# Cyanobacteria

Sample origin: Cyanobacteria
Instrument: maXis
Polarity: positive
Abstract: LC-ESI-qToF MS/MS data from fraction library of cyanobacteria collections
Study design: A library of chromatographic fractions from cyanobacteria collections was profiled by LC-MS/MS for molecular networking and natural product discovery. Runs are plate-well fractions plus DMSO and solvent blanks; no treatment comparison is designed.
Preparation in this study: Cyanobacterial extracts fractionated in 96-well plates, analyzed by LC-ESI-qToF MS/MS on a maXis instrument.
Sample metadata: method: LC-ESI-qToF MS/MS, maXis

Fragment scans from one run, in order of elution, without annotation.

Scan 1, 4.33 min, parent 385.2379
++++ (60-100%): 219.099 307.189
+++ (25-60%): 289.180 290.184 383.221 385.236
++ (5-25%): 220.101 236.097 323.152 382.269

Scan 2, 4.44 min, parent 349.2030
++++ (60-100%): 349.200
++ (5-25%): 308.219 331.136 347.219
+ (0-5%): 170.123 233.149 249.186 309.224 331.260 347.181

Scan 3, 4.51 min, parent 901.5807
++++ (60-100%): 315.164 333.173
+++ (25-60%): 305.144 334.177 599.363 617.374 618.375
++ (5-25%): 323.152 477.255 600.364

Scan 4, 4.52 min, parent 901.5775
++++ (60-100%): 315.165
+++ (25-60%): 305.144 323.153 333.174 599.359 600.370 617.372 618.376
++ (5-25%): 316.166 401.232

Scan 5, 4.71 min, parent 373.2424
++++ (60-100%): 190.099 191.102 219.109 245.125 287.119 291.194 293.208 371.220
+++ (25-60%): 197.101 204.142

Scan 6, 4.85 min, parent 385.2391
++++ (60-100%): 309.204
+++ (25-60%): 385.236
++ (5-25%): 149.095 167.108 207.099 221.121 307.160 310.206 367.198 383.221

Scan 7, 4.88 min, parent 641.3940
++++ (60-100%): 333.205
++ (5-25%): 207.100 246.160 287.162 315.194 334.206 335.219
+ (0-5%): 133.065 206.126 331.161

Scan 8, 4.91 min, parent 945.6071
++++ (60-100%): 331.159 349.169
+++ (25-60%): 211.063 291.127 332.161 635.381
++ (5-25%): 229.075 350.170 367.183 503.267

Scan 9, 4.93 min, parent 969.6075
++++ (60-100%): 331.160 349.170
+++ (25-60%): 291.127
++ (5-25%): 211.065 223.064 251.094 332.163 350.174 367.181 503.268

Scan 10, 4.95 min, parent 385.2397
++++ (60-100%): 309.204
+++ (25-60%): 207.098 383.221
++ (5-25%): 219.132 265.156 275.129 307.162 308.975 325.170 365.138

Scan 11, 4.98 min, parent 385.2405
++++ (60-100%): 309.204
+++ (25-60%): 207.098 310.207
++ (5-25%): 206.116 208.105 270.155 275.201 303.228 307.221 383.216

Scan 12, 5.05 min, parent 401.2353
++++ (60-100%): 401.231
++ (5-25%): 201.150 399.214
+ (0-5%): 179.112 257.189 269.211 276.201 303.229 321.248 399.309

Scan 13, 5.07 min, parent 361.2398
++++ (60-100%): 359.219
++ (5-25%): 119.087 163.082 187.110 211.100 219.143 279.174 297.182 315.203 343.223

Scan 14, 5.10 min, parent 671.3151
++++ (60-100%): 359.219
+++ (25-60%): 335.220 336.250 360.223 671.307
++ (5-25%): 337.251 361.234 583.292 593.276 594.275

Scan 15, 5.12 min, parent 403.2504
++++ (60-100%): 401.226
+++ (25-60%): 303.230
++ (5-25%): 121.109 168.144 269.207 309.251 323.713 357.166 383.223 401.273

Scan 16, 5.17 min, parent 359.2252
++++ (60-100%): 359.222
+ (0-5%): 230.131 257.191 277.180 277.217 357.172 357.204

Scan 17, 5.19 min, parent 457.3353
++++ (60-100%): 455.316
+++ (25-60%): 437.312 457.333
++ (5-25%): 148.086 159.116 197.092 217.130 438.307 439.317 454.261

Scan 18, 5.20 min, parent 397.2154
++++ (60-100%): 361.234
+++ (25-60%): 319.226 362.236
++ (5-25%): 131.086 135.078 171.114 175.115 176.043 301.219 395.271

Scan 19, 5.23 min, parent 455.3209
++++ (60-100%): 381.281 437.310
+++ (25-60%): 149.136 187.115 233.193 323.238 421.308 438.305 439.318 440.319

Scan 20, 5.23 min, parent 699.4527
++++ (60-100%): 363.215
+++ (25-60%): 359.219
++ (5-25%): 360.222 361.234 364.217
+ (0-5%): 318.241 362.236 365.219 387.253 407.278

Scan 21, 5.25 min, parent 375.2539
++++ (60-100%): 375.251
++ (5-25%): 131.083 143.093 223.074 255.129 257.191 262.113 335.201 343.122 357.279

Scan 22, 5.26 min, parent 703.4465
++++ (60-100%): 363.215
+++ (25-60%): 364.218
++ (5-25%): 206.114 318.242 361.233 365.219 387.249 407.275
+ (0-5%): 336.245 408.276

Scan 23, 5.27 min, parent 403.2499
++++ (60-100%): 403.244
++ (5-25%): 167.142 196.093 203.179 220.108 227.165 269.214 336.251 361.235 401.228

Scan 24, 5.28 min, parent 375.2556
++++ (60-100%): 375.251
++ (5-25%): 145.102 229.125 317.179 328.205 329.180 335.185 357.217 373.201 373.236

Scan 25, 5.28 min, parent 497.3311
++++ (60-100%): 479.312 495.310
+++ (25-60%): 387.250 465.299 466.299 477.304 480.321
++ (5-25%): 112.034 197.045 367.205

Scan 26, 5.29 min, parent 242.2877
++++ (60-100%): 242.285
++ (5-25%): 93.072 112.038 128.993 135.111 138.008 162.977 166.047 180.102 200.082

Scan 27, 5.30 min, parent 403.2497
++++ (60-100%): 403.246
++ (5-25%): 143.060 166.036 171.117 199.117 201.159 213.055 237.105 364.214 401.233

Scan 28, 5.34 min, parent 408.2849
++++ (60-100%): 408.280
+++ (25-60%): 197.126 304.180 341.685 363.229 365.122 405.254 406.265
++ (5-25%): 121.109 189.094

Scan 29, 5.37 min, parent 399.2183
++++ (60-100%): 399.214
+++ (25-60%): 319.225 361.235
++ (5-25%): 275.204 320.226 355.157 362.236 397.198 397.263
+ (0-5%): 181.091

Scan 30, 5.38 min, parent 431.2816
++++ (60-100%): 431.278
++ (5-25%): 167.043 198.074 255.209 264.160 360.173 373.171 412.329 428.256 429.267

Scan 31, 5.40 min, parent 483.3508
++++ (60-100%): 480.315 481.324
+++ (25-60%): 187.061 206.220 214.100 465.333 465.397 471.332 477.823 480.271

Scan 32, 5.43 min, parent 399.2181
++++ (60-100%): 361.234
+++ (25-60%): 319.224
++ (5-25%): 121.104 163.108 320.227 321.241 362.236 370.290 371.781 399.215

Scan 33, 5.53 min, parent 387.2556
++++ (60-100%): 387.252
++ (5-25%): 166.085 183.141 216.179 219.100 273.134 321.243 363.751 379.174 385.240

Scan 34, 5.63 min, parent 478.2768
++++ (60-100%): 409.293
+++ (25-60%): 111.040 149.131 169.113 225.170 355.163 439.315 457.320 475.272 476.339

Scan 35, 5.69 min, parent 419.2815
++++ (60-100%): 333.174 351.183 385.238 417.227 417.263
+++ (25-60%): 95.084 199.108 210.129 321.135 334.174

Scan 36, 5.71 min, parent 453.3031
++++ (60-100%): 453.300
++ (5-25%): 109.106 135.117 187.149 201.086 215.141 321.223 420.297 435.296 451.286

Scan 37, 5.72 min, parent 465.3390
++++ (60-100%): 465.334
++ (5-25%): 195.066 223.128 295.226 385.245 405.311 425.265 435.185 451.312 463.267

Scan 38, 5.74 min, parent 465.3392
++++ (60-100%): 465.333
++ (5-25%): 133.103 155.104 183.108 185.133 229.125 247.059 277.216 387.263 463.217

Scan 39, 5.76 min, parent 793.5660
++++ (60-100%): 409.292 481.329
+++ (25-60%): 207.099 335.222 403.247 482.332
++ (5-25%): 247.131 404.246 407.244 410.298

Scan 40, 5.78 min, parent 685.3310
++++ (60-100%): 593.276 685.327
++ (5-25%): 371.149 507.247 594.275 611.286 621.271 622.277 667.314 668.309

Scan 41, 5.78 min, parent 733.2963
++++ (60-100%): 733.288
+++ (25-60%): 655.261
++ (5-25%): 361.235 363.261 387.251 409.291 410.303 656.250 683.264 715.273

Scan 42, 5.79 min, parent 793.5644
++++ (60-100%): 409.292
++ (5-25%): 335.218 336.221 403.246 404.253 405.262 410.298 429.266 481.328 482.331

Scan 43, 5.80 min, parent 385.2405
++++ (60-100%): 385.236
++ (5-25%): 219.099 305.203 337.178 338.178 367.217
+ (0-5%): 137.100 220.108 321.203 383.223

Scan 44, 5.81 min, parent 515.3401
++++ (60-100%): 515.334
+++ (25-60%): 513.353
++ (5-25%): 68.987 213.135 387.291 393.324 427.277 477.295 495.301 512.345

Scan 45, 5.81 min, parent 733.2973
++++ (60-100%): 733.291
++ (5-25%): 409.290 555.189 573.202 641.230 655.254 656.261 683.249 715.279 716.284

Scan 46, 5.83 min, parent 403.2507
++++ (60-100%): 403.247
++ (5-25%): 401.234
+ (0-5%): 193.091 201.150 269.215 277.218 315.130 322.250 323.258 363.248

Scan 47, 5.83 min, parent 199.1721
++++ (60-100%): 199.169
++ (5-25%): 109.102 128.036 134.981 136.972 138.060 147.060 155.107 159.016 186.072

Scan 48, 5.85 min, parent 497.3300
++++ (60-100%): 497.323
+++ (25-60%): 495.304
++ (5-25%): 137.096 241.074 320.186 395.182 409.288 460.810 470.149 479.315

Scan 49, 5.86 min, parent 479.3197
++++ (60-100%): 106.076 109.077 109.108 157.082 179.073 217.057 401.231 402.236 409.304 420.296

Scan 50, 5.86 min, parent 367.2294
++++ (60-100%): 365.135
+++ (25-60%): 365.207 367.225
++ (5-25%): 218.111 237.114 255.125 291.211 295.181 349.214 365.268

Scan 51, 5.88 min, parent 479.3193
++++ (60-100%): 479.316
++ (5-25%): 192.056 249.867 259.108 299.081 313.102 367.182 399.058 401.036 477.309

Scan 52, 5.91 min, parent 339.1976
++++ (60-100%): 131.090 140.979 161.139 233.109 272.157 296.125 304.245
+++ (25-60%): 171.122 225.162 259.289

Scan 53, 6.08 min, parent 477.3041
++++ (60-100%): 477.301
++ (5-25%): 107.091 186.112 209.132 217.218 403.323 411.227 423.334 456.325 457.345

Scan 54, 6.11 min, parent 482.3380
++++ (60-100%): 482.335
+++ (25-60%): 479.311 480.323
++ (5-25%): 95.086 229.122 237.172 287.079 415.240 478.011 480.080

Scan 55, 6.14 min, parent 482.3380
++++ (60-100%): 479.304 480.316
+++ (25-60%): 133.032 148.044 173.096 233.128 246.078 337.139 417.273 432.763

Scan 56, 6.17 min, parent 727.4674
++++ (60-100%): 727.458
++ (5-25%): 181.080 281.108 341.212 352.243 359.078 363.252 364.251 387.255 725.302

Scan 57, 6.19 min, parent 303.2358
++++ (60-100%): 301.142 303.232
++ (5-25%): 105.071 145.101 159.123 175.148 201.130 257.198 285.222 301.215

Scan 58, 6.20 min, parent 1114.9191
++++ (60-100%): 567.953 569.949
+++ (25-60%): 531.975 565.954 570.951 571.946
++ (5-25%): 494.000 495.998 533.972 568.955

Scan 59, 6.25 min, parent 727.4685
++++ (60-100%): 175.099 289.058 331.237 363.246 388.257 391.271
+++ (25-60%): 269.226 337.248 369.233 383.221

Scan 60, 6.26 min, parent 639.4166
++++ (60-100%): 639.407
+ (0-5%): 151.148 215.084 266.121 291.211 385.240 449.196 565.960 570.775 579.256

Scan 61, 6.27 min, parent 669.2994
++++ (60-100%): 669.292
+++ (25-60%): 591.258
++ (5-25%): 191.070 278.080 353.189 363.254 505.220 563.262 581.270 592.266

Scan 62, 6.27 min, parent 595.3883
++++ (60-100%): 595.382
++ (5-25%): 202.171 330.141 374.187 463.878
+ (0-5%): 168.013 178.979 249.940 509.274 549.817

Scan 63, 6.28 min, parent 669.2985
++++ (60-100%): 669.294
++ (5-25%): 217.119 353.196 519.245 591.262 592.273 593.269 619.258 651.282 652.263

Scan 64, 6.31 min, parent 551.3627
++++ (60-100%): 551.355
+++ (25-60%): 203.993 205.990 419.925 421.922
++ (5-25%): 201.996 420.932 423.920 511.337 513.309

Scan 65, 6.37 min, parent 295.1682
++++ (60-100%): 295.166
+++ (25-60%): 279.228
++ (5-25%): 95.086 109.104 187.124 196.066 198.072 248.137 288.179 289.146

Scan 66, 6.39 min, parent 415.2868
++++ (60-100%): 415.283
++ (5-25%): 206.086 215.179 223.101 289.142 297.160 337.234 357.172 397.264 413.271

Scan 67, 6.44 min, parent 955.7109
++++ (60-100%): 497.360
+++ (25-60%): 481.329 498.363
++ (5-25%): 482.328 499.364 955.702
+ (0-5%): 189.116 467.338 479.317 496.322

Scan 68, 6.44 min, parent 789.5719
++++ (60-100%): 481.328
+++ (25-60%): 482.330
++ (5-25%): 289.142 331.226 332.226 479.305 480.316 483.337 497.356 498.364

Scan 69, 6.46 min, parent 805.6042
++++ (60-100%): 497.362
+++ (25-60%): 498.363
++ (5-25%): 363.248 467.353 468.355
+ (0-5%): 331.220 360.288 364.273 499.363 500.371

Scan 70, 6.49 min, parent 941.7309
++++ (60-100%): 467.349 497.360
+++ (25-60%): 498.363
++ (5-25%): 397.174 468.355 495.299 495.335 496.318 499.361 632.993

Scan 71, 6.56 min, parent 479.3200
++++ (60-100%): 479.314
+ (0-5%): 147.118 347.255 443.305 459.342 476.809 477.299

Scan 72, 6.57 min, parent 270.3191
++++ (60-100%): 270.316
++ (5-25%): 152.044 179.088 182.086 219.146 229.079 235.223 240.141 258.153
+ (0-5%): 146.942

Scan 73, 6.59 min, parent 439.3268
++++ (60-100%): 161.100 175.114 187.109 199.115 225.164 271.241 295.211 395.335 436.309 437.237

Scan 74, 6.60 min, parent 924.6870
++++ (60-100%): 467.346 479.312
+++ (25-60%): 468.354 480.317
++ (5-25%): 469.345 478.273 480.264 790.002 922.012 923.014

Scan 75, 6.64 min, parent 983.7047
++++ (60-100%): 479.314
+++ (25-60%): 480.319
++ (5-25%): 478.266 481.322 525.353 527.372
+ (0-5%): 477.288 482.328 526.352 528.381

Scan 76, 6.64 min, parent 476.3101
++++ (60-100%): 442.291
++ (5-25%): 443.297 473.341 474.343
+ (0-5%): 176.075 192.133 358.689 458.322 459.348 474.385

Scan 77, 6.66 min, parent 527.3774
++++ (60-100%): 527.370
+++ (25-60%): 509.360
++ (5-25%): 465.335 510.366 525.354
+ (0-5%): 466.333 481.326 524.865 525.292 525.323

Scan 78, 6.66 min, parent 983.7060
++++ (60-100%): 479.313
+++ (25-60%): 480.316
++ (5-25%): 481.324 525.347 527.374
+ (0-5%): 477.302 483.340 509.363 526.306 528.377

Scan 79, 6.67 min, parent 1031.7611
++++ (60-100%): 527.369
+++ (25-60%): 509.359 528.375
++ (5-25%): 465.331 466.341 510.365 525.350 543.371 1031.747
+ (0-5%): 529.371

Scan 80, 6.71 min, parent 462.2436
++++ (60-100%): 462.239
+++ (25-60%): 425.338 441.335
++ (5-25%): 135.120 397.347 423.325 424.342 442.325 459.344 460.314

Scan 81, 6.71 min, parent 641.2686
++++ (60-100%): 641.261
+++ (25-60%): 563.224 623.248 639.402
++ (5-25%): 528.371 553.243 564.239 591.226 592.233 624.260

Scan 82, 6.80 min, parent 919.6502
++++ (60-100%): 463.317 479.313
+++ (25-60%): 464.317
++ (5-25%): 465.327 477.276 477.306 479.485 480.316 481.382 483.355

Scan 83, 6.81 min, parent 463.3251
++++ (60-100%): 313.211 443.348 461.320
+++ (25-60%): 301.754 339.708 392.255 414.805 425.340 432.157 434.093

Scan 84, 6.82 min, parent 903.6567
++++ (60-100%): 463.316
++ (5-25%): 442.293 461.307 464.323 465.334 467.333
+ (0-5%): 399.103 463.402 484.345 509.277

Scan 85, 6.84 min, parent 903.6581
++++ (60-100%): 463.319
+++ (25-60%): 464.323
++ (5-25%): 222.197 249.156 367.186 444.378 465.334 469.265 541.351 634.877

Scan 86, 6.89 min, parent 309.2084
++++ (60-100%): 309.205
++ (5-25%): 249.150 258.158
+ (0-5%): 240.149 244.143 248.142 259.139 267.156 270.156 307.187

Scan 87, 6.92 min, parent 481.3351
++++ (60-100%): 481.331
+++ (25-60%): 479.318
++ (5-25%): 133.066 181.016 323.205 331.110 437.262 457.241 470.283 478.288

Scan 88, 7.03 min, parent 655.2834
++++ (60-100%): 655.276
+++ (25-60%): 577.244
++ (5-25%): 439.222 491.200 517.183 518.189 578.252 605.243 653.258 653.297

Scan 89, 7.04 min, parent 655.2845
++++ (60-100%): 655.275
+++ (25-60%): 577.241
++ (5-25%): 477.191 521.216 535.202 549.208 567.260 578.244 579.246 637.260

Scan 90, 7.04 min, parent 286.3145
++++ (60-100%): 286.311
++ (5-25%): 101.035 107.086 133.050 215.097 264.037 267.241 268.293 284.334 284.763

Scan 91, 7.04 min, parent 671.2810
++++ (60-100%): 671.271
++ (5-25%): 510.196 521.212 522.211 567.257 584.260 593.240 594.244 611.258 653.262

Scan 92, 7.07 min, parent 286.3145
++++ (60-100%): 143.091 284.332
+++ (25-60%): 128.072 139.114 248.165 266.172 268.304 269.305 270.148 273.110

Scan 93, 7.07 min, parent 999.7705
++++ (60-100%): 511.375
+++ (25-60%): 512.376
++ (5-25%): 291.161 479.312 511.305 513.378 515.295 515.338 527.351 752.514

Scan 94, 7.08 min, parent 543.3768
++++ (60-100%): 291.164
+++ (25-60%): 309.172
++ (5-25%): 109.104 292.167 310.178 327.186 332.187 465.335 541.318 543.370

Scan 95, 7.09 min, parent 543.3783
++++ (60-100%): 291.163
+++ (25-60%): 309.174
++ (5-25%): 292.166 310.177 465.342 541.351 543.371
+ (0-5%): 293.170 466.336 541.317

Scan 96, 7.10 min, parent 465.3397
++++ (60-100%): 465.334
+++ (25-60%): 463.308
++ (5-25%): 121.100 185.136 201.096 307.256 325.258 331.215 407.336 463.262

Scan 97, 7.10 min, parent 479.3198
++++ (60-100%): 144.056 153.163 189.053 290.145 291.159 415.288 437.317 461.309 477.239 477.311

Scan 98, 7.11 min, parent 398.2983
++++ (60-100%): 291.165 309.174
++ (5-25%): 210.974 217.194 292.166 295.156 310.179 310.845 313.164 383.249

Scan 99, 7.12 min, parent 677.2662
++++ (60-100%): 677.257
++ (5-25%): 131.088 555.199 617.238 618.241 633.273 645.225 646.227 659.251 675.279

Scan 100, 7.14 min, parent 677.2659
++++ (60-100%): 677.258
++ (5-25%): 425.337 675.281
+ (0-5%): 292.168 369.185 423.251 555.193 601.239 617.231 674.438
